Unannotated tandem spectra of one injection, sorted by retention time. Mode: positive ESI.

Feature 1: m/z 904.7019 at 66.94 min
{184.0082, 100}
{886.4554, 37}
{845.6606, 37}
{763.7007, 15}
{844.7064, 13}
{861.6890, 8}
{868.0760, 7}
{592.5396, 7}
{464.2720, 7}
{887.4508, 7}
{817.6577, 6}
{869.0754, 6}
{520.4473, 5}
{546.6418, 5}
{846.7904, 4}
{850.9624, 4}
{843.5719, 3}
{649.5424, 3}

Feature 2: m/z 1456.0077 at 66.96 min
{850.5398, 100}
{879.4845, 93}
{878.6447, 79}
{577.6835, 78}
{851.7531, 77}
{880.6019, 70}
{1437.8632, 42}
{853.8192, 40}
{877.6541, 35}
{876.4116, 32}
{576.6349, 32}
{949.9747, 30}
{604.8027, 29}
{852.6116, 29}
{1371.0001, 25}
{1438.5697, 22}
{580.4448, 21}
{881.7299, 20}
{1422.4294, 20}
{875.6316, 18}
{1175.4490, 18}
{511.5438, 16}
{603.6570, 16}
{1340.0078, 15}
{575.3943, 14}
{1087.8374, 14}
{578.6145, 13}
{1050.1002, 13}
{1225.2085, 12}
{865.6736, 12}
{854.6956, 12}
{821.2115, 11}
{605.6605, 10}
{849.8835, 10}
{329.7607, 8}
{855.4092, 8}

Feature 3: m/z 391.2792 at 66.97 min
{373.3793, 100}
{217.1058, 47}
{294.3178, 43}
{113.1492, 33}
{251.1640, 32}
{312.3376, 27}
{149.8859, 26}
{265.2451, 21}
{355.4050, 19}
{319.6591, 16}
{123.1333, 15}
{299.1105, 12}
{125.0290, 11}
{279.1193, 10}

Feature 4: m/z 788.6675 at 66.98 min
{788.6584, 100}
{184.0378, 14}
{729.6041, 8}
{770.6226, 7}
{779.4952, 7}
{765.3157, 6}
{532.7003, 5}
{673.7458, 4}
{647.5217, 4}
{705.0454, 4}
{577.1651, 4}
{491.3493, 4}
{403.4891, 3}
{753.8785, 3}
{605.9673, 3}
{508.9583, 3}
{728.2954, 3}
{281.2678, 2}
{771.6178, 2}
{665.4323, 2}
{533.4606, 2}
{504.5013, 2}
{732.4960, 2}
{515.3956, 2}
{599.6797, 2}
{783.6321, 1}
{780.6621, 1}
{291.3466, 1}
{640.3090, 1}
{663.8851, 1}
{657.2642, 1}

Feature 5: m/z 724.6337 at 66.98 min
{451.3721, 100}
{563.4945, 89}
{439.3720, 78}
{425.3563, 59}
{453.3869, 48}
{479.4023, 47}
{549.4801, 46}
{95.0844, 41}
{465.3873, 33}
{109.0998, 30}
{535.4641, 28}
{361.2687, 28}
{123.1152, 22}
{127.1099, 21}
{135.1148, 19}
{467.4015, 18}
{121.0995, 17}
{97.1001, 14}
{251.2334, 13}
{141.1256, 13}
{137.1304, 11}
{364.2567, 10}
{239.2329, 10}
{237.2178, 9}
{111.1154, 8}
{107.0839, 7}
{507.4356, 7}
{437.3574, 7}
{155.1407, 6}
{266.2806, 6}
{265.2500, 6}
{149.1299, 6}
{211.2021, 6}
{184.0701, 6}
{521.4468, 5}
{481.4164, 5}

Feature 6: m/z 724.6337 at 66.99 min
{563.5308, 100}
{425.3655, 56}
{451.4260, 56}
{707.5613, 48}
{549.4857, 46}
{439.3877, 42}
{453.4205, 42}
{666.5527, 34}
{479.3926, 21}
{682.6233, 21}
{467.4802, 18}
{535.6415, 17}
{627.5194, 17}
{364.2945, 16}
{465.5002, 15}
{706.6012, 11}
{361.2069, 10}
{681.5680, 9}
{365.3737, 8}
{437.4680, 8}
{665.6287, 7}
{708.4303, 6}
{564.6191, 5}
{493.4420, 5}
{507.4384, 4}
{579.6748, 4}
{689.6740, 3}
{339.3845, 3}
{495.3748, 3}
{624.5590, 3}
{667.3331, 3}

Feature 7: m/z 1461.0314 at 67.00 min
{1171.4799, 100}
{1442.6174, 93}
{872.5859, 75}
{859.5688, 74}
{1400.8484, 73}
{856.4623, 71}
{880.5516, 68}
{497.4340, 65}
{1158.2404, 63}
{1181.0022, 62}
{1443.4716, 62}
{1103.2502, 58}
{1270.5723, 57}
{1425.4495, 57}
{885.9612, 48}
{841.7773, 45}
{1383.1705, 45}
{1233.4430, 44}
{898.6261, 42}
{1393.3372, 42}
{1416.3898, 40}
{1115.1376, 39}
{722.5698, 37}
{877.5729, 37}
{858.5488, 35}
{1366.3494, 35}
{611.9253, 34}
{786.9310, 34}
{543.7894, 34}
{1209.1365, 34}
{1415.1664, 33}
{1215.4141, 32}
{1356.1055, 30}
{1360.3417, 28}
{1327.2601, 27}
{1144.2283, 26}

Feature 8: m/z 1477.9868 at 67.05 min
{274.9650, 100}
{601.5097, 46}
{603.5248, 44}
{256.9548, 11}
{265.2486, 9}
{95.0842, 6}
{109.0997, 5}
{176.9893, 4}
{121.0995, 4}
{135.1148, 3}

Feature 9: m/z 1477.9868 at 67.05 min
{875.4895, 100}
{877.5128, 93}
{601.5553, 36}
{603.5929, 35}
{876.5337, 15}
{857.5255, 5}
{859.5522, 4}
{602.5648, 4}

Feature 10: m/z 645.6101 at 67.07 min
{97.1000, 100}
{95.0844, 73}
{109.0998, 50}
{111.1155, 43}
{123.1152, 22}
{121.0996, 22}
{135.1147, 14}
{93.0688, 11}
{107.0843, 11}
{137.1307, 10}
{149.1303, 10}
{125.1308, 7}
{163.1459, 5}
{151.1467, 5}

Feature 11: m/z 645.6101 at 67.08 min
{389.4812, 100}
{391.3949, 50}
{345.4124, 29}
{373.3174, 21}
{307.2226, 21}
{627.8557, 19}
{371.4162, 14}
{219.1717, 13}
{289.3542, 12}
{205.1837, 11}
{135.1408, 11}
{291.3202, 10}
{405.4630, 10}
{293.3189, 9}
{375.3153, 9}
{233.2082, 7}
{628.6675, 7}
{319.3980, 7}
{247.2287, 7}
{265.1785, 6}
{305.2785, 6}
{610.3697, 5}
{209.2561, 5}
{347.2771, 5}
{253.2915, 5}
{249.2378, 5}
{165.0551, 5}
{534.5801, 5}
{554.4601, 5}
{251.1862, 5}
{177.1725, 5}
{600.8833, 5}
{584.5668, 4}
{175.1136, 4}
{321.2592, 4}
{221.2224, 4}

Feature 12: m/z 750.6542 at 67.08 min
{184.0706, 100}
{451.3718, 32}
{465.3871, 24}
{185.0742, 20}
{589.5095, 19}
{479.4022, 19}
{575.4948, 9}
{561.4786, 8}
{95.0843, 8}
{186.0749, 7}
{109.0997, 7}
{135.1149, 6}
{265.2490, 6}
{121.0995, 5}
{127.1101, 5}
{251.2331, 4}
{453.3870, 4}
{97.0999, 4}
{123.1152, 4}
{493.4178, 3}
{237.2178, 3}
{149.1304, 3}

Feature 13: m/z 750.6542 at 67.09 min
{451.4012, 100}
{465.3903, 77}
{589.5411, 76}
{479.4475, 65}
{733.7535, 40}
{575.5461, 32}
{561.5187, 24}
{453.3883, 18}
{493.5097, 15}
{507.4880, 15}
{184.0657, 11}
{390.3760, 9}
{437.4325, 8}
{364.2259, 6}
{491.4842, 6}
{505.5273, 5}
{477.4279, 5}
{387.3508, 5}
{547.5934, 4}
{732.7108, 4}
{185.0604, 4}
{708.6278, 4}
{715.6383, 4}
{653.6356, 3}
{627.6936, 3}
{519.5070, 3}
{533.5473, 3}

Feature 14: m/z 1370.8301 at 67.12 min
{1284.9099, 100}
{1353.6592, 94}
{1311.9725, 55}
{1355.0797, 38}
{865.7102, 36}
{1354.2667, 34}
{1080.5284, 27}
{825.7217, 27}
{1224.1282, 26}
{1192.0710, 25}
{889.7500, 25}
{1213.5400, 24}
{1294.9618, 23}
{1158.8113, 22}
{810.7115, 21}
{798.5728, 19}
{1025.2399, 18}
{663.4221, 18}
{1297.9026, 18}
{1250.8395, 18}
{1328.7097, 17}
{339.2497, 17}
{1173.9172, 16}
{1173.0011, 16}
{1357.6396, 16}
{826.4135, 16}
{880.7214, 15}
{1257.7524, 15}
{683.6388, 15}
{550.7850, 15}
{753.5026, 15}
{809.6453, 15}
{325.2799, 14}
{969.8571, 14}
{1290.2502, 14}
{685.3945, 12}

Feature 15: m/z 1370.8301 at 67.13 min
{1352.0160, 100}
{1283.9130, 92}
{1353.3743, 81}
{1068.6205, 57}
{1086.1283, 52}
{1307.9406, 45}
{1335.4935, 43}
{994.2244, 42}
{1312.3180, 42}
{325.2020, 35}
{1142.1423, 33}
{1311.4518, 32}
{1113.7756, 32}
{1043.2052, 31}
{1264.3927, 31}
{570.3707, 30}
{1016.8740, 30}
{568.1770, 30}
{1314.7330, 30}
{809.6505, 29}
{1282.8021, 28}
{1324.5854, 26}
{1316.2538, 25}
{1066.2938, 25}
{1334.6531, 25}
{579.1251, 24}
{969.4423, 24}
{879.0891, 24}
{1243.2729, 24}
{832.6700, 24}
{1341.0709, 24}
{661.6639, 24}
{1124.2040, 23}
{852.6711, 22}
{569.1437, 22}
{1339.8856, 22}

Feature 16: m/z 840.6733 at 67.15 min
{781.7476, 100}
{822.7695, 30}
{823.6931, 13}
{184.1230, 12}
{780.6927, 12}
{737.9039, 10}
{831.3146, 8}
{502.4948, 8}
{798.4004, 7}
{459.4492, 7}
{558.3416, 6}
{464.4958, 6}
{586.3621, 5}
{751.5885, 5}
{510.6058, 5}
{810.9060, 4}
{767.1799, 4}
{555.2821, 4}
{814.0677, 4}
{497.1104, 4}
{370.1409, 3}
{392.3183, 3}
{699.7552, 3}
{618.7135, 3}
{645.4832, 3}
{514.5167, 3}
{744.3445, 3}
{717.8008, 3}

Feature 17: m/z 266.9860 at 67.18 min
{249.2471, 100}
{169.0873, 38}
{211.0982, 24}
{207.2073, 21}
{123.1436, 19}
{231.2479, 18}
{250.1468, 15}
{225.1697, 13}
{191.0935, 9}
{153.1876, 7}
{149.1591, 7}
{239.2238, 6}
{223.1111, 5}
{223.9145, 5}
{143.1107, 5}
{147.1590, 4}
{151.1209, 3}
{113.1022, 3}
{220.1154, 3}
{133.1069, 3}
{137.1527, 3}
{135.1328, 3}

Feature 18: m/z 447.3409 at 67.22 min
{289.1829, 100}
{141.0984, 83}
{429.4193, 68}
{307.2484, 42}
{388.4627, 30}
{387.2161, 18}
{431.4674, 17}
{366.9811, 10}
{365.1952, 9}
{148.9723, 9}
{336.1870, 6}
{430.4732, 6}
{406.3009, 6}
{85.0865, 6}
{438.0434, 5}
{291.3539, 5}
{350.3539, 5}
{404.8513, 5}
{164.1054, 5}
{347.2678, 5}
{175.1182, 4}
{229.2126, 4}
{393.8617, 4}
{436.1446, 4}
{293.2697, 3}
{127.1354, 3}
{109.1449, 3}
{386.1135, 3}
{403.2379, 3}

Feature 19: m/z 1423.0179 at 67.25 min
{1405.2006, 100}
{1363.4014, 52}
{847.4817, 51}
{844.8030, 38}
{821.7152, 36}
{875.7296, 33}
{1361.2977, 29}
{1278.2444, 28}
{1390.8828, 27}
{824.3141, 26}
{850.5182, 22}
{822.7495, 21}
{1344.2480, 20}
{1165.7161, 20}
{802.9371, 19}
{848.4802, 18}
{862.6790, 18}
{1321.2245, 17}
{1377.2240, 17}
{950.4766, 17}
{849.6313, 17}
{1392.5715, 16}
{529.3813, 16}
{830.5178, 16}
{788.5936, 16}
{1120.7830, 15}
{1420.2305, 15}
{1197.0924, 14}
{898.5460, 14}
{697.9513, 14}
{1254.0549, 13}
{387.9286, 13}
{1362.0819, 12}
{725.6660, 12}
{771.6766, 12}
{1096.0027, 11}

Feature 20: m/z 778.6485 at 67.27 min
{654.6564, 100}
{184.0821, 25}
{760.8895, 11}
{643.1692, 9}
{185.2280, 8}
{522.6138, 8}
{761.7225, 8}
{227.0961, 8}
{743.0255, 7}
{648.3289, 6}
{165.1669, 5}
{371.4244, 5}
{493.2853, 5}
{521.6390, 5}
{749.2410, 5}
{328.3876, 5}
{718.6322, 5}
{603.6128, 5}
{655.8877, 5}
{539.9495, 5}
{637.5784, 4}
{596.6870, 4}
{754.2931, 4}
{632.8428, 4}
{758.7885, 3}
{494.5872, 3}

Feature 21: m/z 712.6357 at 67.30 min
{467.4024, 100}
{495.4334, 69}
{439.3722, 65}
{523.4644, 43}
{95.0844, 23}
{109.0998, 17}
{211.2024, 14}
{183.1716, 12}
{155.1408, 9}
{123.1152, 9}
{239.2334, 8}
{137.1306, 6}
{97.1000, 6}
{111.1153, 4}

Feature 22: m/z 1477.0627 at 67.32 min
{274.9649, 100}
{601.5090, 29}
{602.5118, 21}
{1298.5123, 11}
{256.9527, 9}
{599.4839, 8}
{278.9380, 7}
{604.5269, 7}
{275.9665, 5}
{917.8248, 5}
{676.0840, 5}
{229.9759, 5}
{457.1021, 4}
{1119.3502, 4}
{955.7933, 4}
{428.7340, 4}
{124.1195, 4}
{289.2143, 4}
{383.1364, 4}
{1268.0107, 4}
{120.1517, 4}
{1268.1147, 3}

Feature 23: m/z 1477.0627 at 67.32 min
{875.5084, 100}
{876.5410, 75}
{601.5256, 32}
{873.5833, 22}
{602.6183, 20}
{877.5819, 15}
{874.5018, 13}
{878.6160, 11}
{881.5161, 9}
{899.4902, 8}
{603.6229, 8}
{901.4200, 5}
{902.6729, 5}
{604.7480, 5}
{600.5579, 4}
{857.6201, 4}
{858.5651, 4}
{900.5995, 3}
{882.5314, 3}
{856.5393, 3}

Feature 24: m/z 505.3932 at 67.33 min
{97.0999, 100}
{109.0998, 79}
{95.0843, 77}
{108.0429, 64}
{121.0993, 61}
{191.1763, 60}
{135.1148, 52}
{149.1302, 41}
{111.1152, 41}
{123.1152, 37}
{107.0844, 31}
{93.0686, 27}
{209.1865, 23}
{487.4808, 23}
{139.1096, 19}
{163.1458, 19}
{125.0941, 19}
{153.1254, 19}
{111.0792, 18}
{97.0639, 17}
{133.0991, 17}
{137.1301, 16}
{147.1142, 15}
{207.9624, 14}
{125.1306, 12}
{151.1457, 11}
{178.9265, 10}
{167.1411, 10}
{266.9787, 10}
{91.0523, 10}
{415.3245, 10}
{425.1583, 10}
{478.1476, 10}
{219.2054, 9}
{143.1792, 9}
{320.2258, 8}

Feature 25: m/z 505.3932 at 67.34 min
{487.4689, 100}
{227.1860, 25}
{488.1637, 15}
{237.2262, 11}
{469.4174, 10}
{445.5133, 9}
{209.2338, 8}
{347.3294, 7}
{199.1774, 6}
{443.3763, 5}
{417.4344, 5}
{283.2216, 5}
{379.2972, 4}
{496.8668, 4}
{377.3431, 4}
{421.3142, 4}
{305.2053, 4}
{223.2095, 4}
{265.3218, 4}
{434.5273, 4}
{446.8537, 3}
{425.2620, 3}
{462.3643, 3}

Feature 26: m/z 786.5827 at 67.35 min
{744.7222, 100}
{184.0048, 62}
{520.6175, 37}
{516.6252, 36}
{488.3287, 35}
{769.0376, 35}
{314.2588, 34}
{534.7057, 33}
{674.7329, 31}
{730.5667, 28}
{757.7203, 27}
{726.3767, 26}
{366.2779, 25}
{423.3549, 24}
{504.2010, 22}
{669.4653, 16}
{493.5713, 15}
{662.8037, 11}
{422.0064, 11}
{698.5339, 11}
{538.7180, 9}
{782.8472, 8}
{298.2173, 7}
{569.0065, 6}
{179.2223, 6}
{340.7937, 6}

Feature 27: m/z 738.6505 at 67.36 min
{493.4180, 100}
{549.4797, 99}
{439.3720, 96}
{467.4023, 61}
{521.4481, 59}
{465.3870, 36}
{95.0843, 35}
{109.0997, 21}
{155.1408, 20}
{265.2487, 14}
{211.2023, 14}
{123.1151, 13}
{97.0999, 11}
{137.1305, 10}
{183.1714, 10}
{237.2178, 9}
{135.1149, 9}
{121.0995, 8}
{111.1154, 7}
{577.5110, 6}
{495.4328, 5}
{149.1301, 5}
{247.2385, 4}
{239.2338, 4}
{219.2081, 4}
{165.1613, 3}

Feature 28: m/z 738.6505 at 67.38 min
{549.5027, 100}
{439.4109, 84}
{493.4388, 70}
{467.4231, 56}
{521.4969, 47}
{465.4155, 29}
{721.6847, 23}
{495.5475, 7}
{577.6052, 6}

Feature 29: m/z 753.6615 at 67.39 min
{736.7578, 100}
{695.5284, 31}
{392.2837, 28}
{393.3314, 21}
{735.6014, 16}
{364.2990, 15}
{711.5753, 11}
{365.2747, 9}
{389.3682, 9}
{718.5698, 8}
{362.3457, 8}
{710.6058, 7}
{390.3101, 5}
{571.5643, 5}
{737.5106, 5}
{613.5275, 4}
{639.6097, 4}
{612.6056, 4}
{394.3671, 4}
{391.4276, 4}

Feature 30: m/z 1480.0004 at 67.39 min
{274.9651, 100}
{603.5252, 72}
{256.9548, 11}
{265.2486, 10}
{604.5295, 7}
{602.5122, 6}
{95.0843, 6}
{601.5102, 5}
{109.0996, 4}
{121.0995, 4}
{877.4858, 4}
{135.1148, 3}
{97.0998, 3}
{247.2387, 3}

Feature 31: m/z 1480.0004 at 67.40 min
{877.5465, 100}
{603.5858, 37}
{876.5851, 19}
{878.5359, 17}
{875.5334, 12}
{604.5667, 6}
{602.5864, 5}
{601.5551, 5}
{879.5336, 4}
{859.6056, 4}

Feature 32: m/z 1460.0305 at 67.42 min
{897.5929, 100}
{1441.8973, 84}
{604.5234, 67}
{885.5209, 52}
{1400.4342, 48}
{880.6215, 40}
{859.8615, 38}
{1429.2383, 37}
{1442.7966, 37}
{1094.4038, 33}
{867.5123, 32}
{907.5142, 30}
{870.6315, 29}
{1303.8724, 29}
{704.5382, 29}
{739.4592, 28}
{1075.7465, 28}
{1430.8451, 27}
{1416.2639, 27}
{1417.6399, 27}
{606.6550, 26}
{847.7684, 25}
{1456.9181, 25}
{1212.0896, 25}
{1425.1635, 23}
{1205.7195, 23}
{1130.4346, 23}
{1203.1804, 23}
{879.5610, 23}
{874.7421, 22}
{1436.8811, 22}
{858.3097, 21}
{884.7664, 21}
{1239.0796, 20}
{1382.3418, 20}
{1428.0380, 20}

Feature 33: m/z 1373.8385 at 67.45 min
{1280.8579, 100}
{1033.7112, 91}
{1315.5896, 81}
{1344.8400, 78}
{1355.7380, 75}
{1309.4253, 71}
{1231.9327, 69}
{1335.6716, 66}
{1103.2467, 64}
{1080.8318, 57}
{1314.3513, 56}
{1278.8330, 56}
{1327.9958, 52}
{1286.9213, 51}
{1356.6364, 50}
{1341.5496, 49}
{1198.4053, 48}
{1004.0161, 48}
{1158.9844, 46}
{1283.4150, 43}
{1343.8301, 43}
{1320.3315, 41}
{1347.2552, 40}
{1214.8274, 40}
{1238.2340, 39}
{931.1642, 38}
{991.7522, 35}
{893.4690, 34}
{754.5043, 34}
{902.9009, 33}
{629.7218, 33}
{1357.3386, 32}
{640.8066, 30}
{790.7449, 28}
{852.8137, 28}
{532.4508, 27}

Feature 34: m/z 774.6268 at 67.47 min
{184.0385, 100}
{731.6110, 11}
{518.8887, 8}
{757.1211, 7}
{766.7133, 6}
{765.9496, 5}
{763.4218, 5}
{545.7526, 5}
{716.8883, 4}
{621.3700, 4}
{565.2648, 3}
{734.4052, 3}
{185.0436, 3}
{410.2727, 3}
{704.7794, 3}
{514.4598, 3}
{386.3963, 3}

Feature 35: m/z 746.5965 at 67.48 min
{183.9760, 100}
{605.5814, 14}

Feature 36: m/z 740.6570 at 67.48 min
{551.4853, 100}
{440.3752, 89}
{441.3776, 71}
{466.3916, 68}
{467.3948, 67}
{550.4824, 58}
{495.4236, 47}
{579.5182, 47}
{494.4205, 42}
{468.4053, 41}
{681.4726, 36}
{439.3723, 34}
{469.4088, 32}
{465.3860, 22}
{95.0843, 22}
{146.9796, 20}
{578.5115, 19}
{523.4528, 16}
{493.4166, 12}
{535.4962, 12}
{109.0995, 12}
{155.1403, 11}
{184.0708, 10}
{522.4462, 8}
{549.4817, 7}
{97.1003, 7}
{127.1103, 6}
{722.6853, 6}
{96.0877, 6}
{137.1297, 6}
{265.2466, 6}
{121.0989, 6}
{599.4885, 5}
{212.1357, 5}
{98.1023, 5}
{451.5072, 5}

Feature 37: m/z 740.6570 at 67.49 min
{551.5494, 100}
{440.4402, 71}
{441.4397, 64}
{467.4875, 60}
{579.6035, 59}
{550.5917, 56}
{466.4658, 44}
{469.4738, 38}
{723.7241, 38}
{495.5093, 36}
{468.4780, 35}
{494.4937, 31}
{439.4434, 29}
{578.5896, 25}
{523.5187, 16}
{465.4950, 14}
{549.5485, 13}
{522.5127, 10}
{722.8882, 9}
{493.4904, 9}
{577.6014, 7}
{681.6074, 7}
{497.4753, 4}
{496.4742, 4}

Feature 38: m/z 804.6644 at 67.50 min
{184.1155, 100}
{549.4267, 22}
{633.6144, 21}
{786.4281, 19}
{185.0056, 16}
{745.5945, 12}
{622.7286, 7}
{522.3405, 7}
{186.0680, 7}
{761.5228, 7}
{680.2677, 6}
{301.9973, 5}
{520.5554, 5}
{705.5795, 5}
{495.3305, 4}
{550.2193, 4}
{566.4736, 4}
{667.1627, 4}
{506.3097, 4}
{332.3759, 4}
{518.5956, 3}
{541.1174, 3}
{720.6471, 3}
{477.1913, 3}
{604.1854, 3}
{766.5210, 3}

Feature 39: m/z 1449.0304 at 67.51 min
{849.6100, 100}
{876.6204, 55}
{875.5460, 42}
{848.5847, 42}
{873.5675, 40}
{575.3956, 39}
{846.7200, 28}
{1431.1481, 28}
{850.3418, 25}
{844.8693, 22}
{1372.3007, 20}
{1207.1919, 17}
{857.7556, 17}
{1434.9139, 16}
{600.9500, 16}
{1084.9015, 16}
{1403.1007, 15}
{578.5439, 14}
{1419.2650, 14}
{817.0493, 13}
{828.7113, 13}
{1414.4304, 13}
{1301.4988, 13}
{1400.3488, 12}
{741.6656, 12}
{1198.8055, 12}
{1314.3563, 12}
{853.9528, 11}
{872.6318, 11}
{1424.2415, 11}
{1292.0591, 11}
{1168.0013, 11}
{1316.2261, 10}
{1408.0796, 10}
{676.5302, 9}
{1363.9258, 9}

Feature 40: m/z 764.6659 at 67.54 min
{465.4305, 100}
{575.5311, 70}
{493.4474, 59}
{747.6467, 26}
{603.5672, 23}
{547.5060, 8}
{521.5084, 4}

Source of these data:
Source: Homo sapiens
Acquired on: LTQ Orbitrap Velos
Preparation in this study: MPLEx chloroform/methanol extraction of cell monolayers; lipid (organic) phase analysed by LC-MS/MS on an LTQ Orbitrap Velos, positive mode, C18 (HSST3) column.
Method: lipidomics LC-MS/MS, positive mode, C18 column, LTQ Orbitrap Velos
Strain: Calu-3
Treatment: pandemic H1N1 influenza virus (Cal04)
Extract: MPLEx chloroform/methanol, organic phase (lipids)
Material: cultured lung cells, lipid extract
Time: 12 h
Data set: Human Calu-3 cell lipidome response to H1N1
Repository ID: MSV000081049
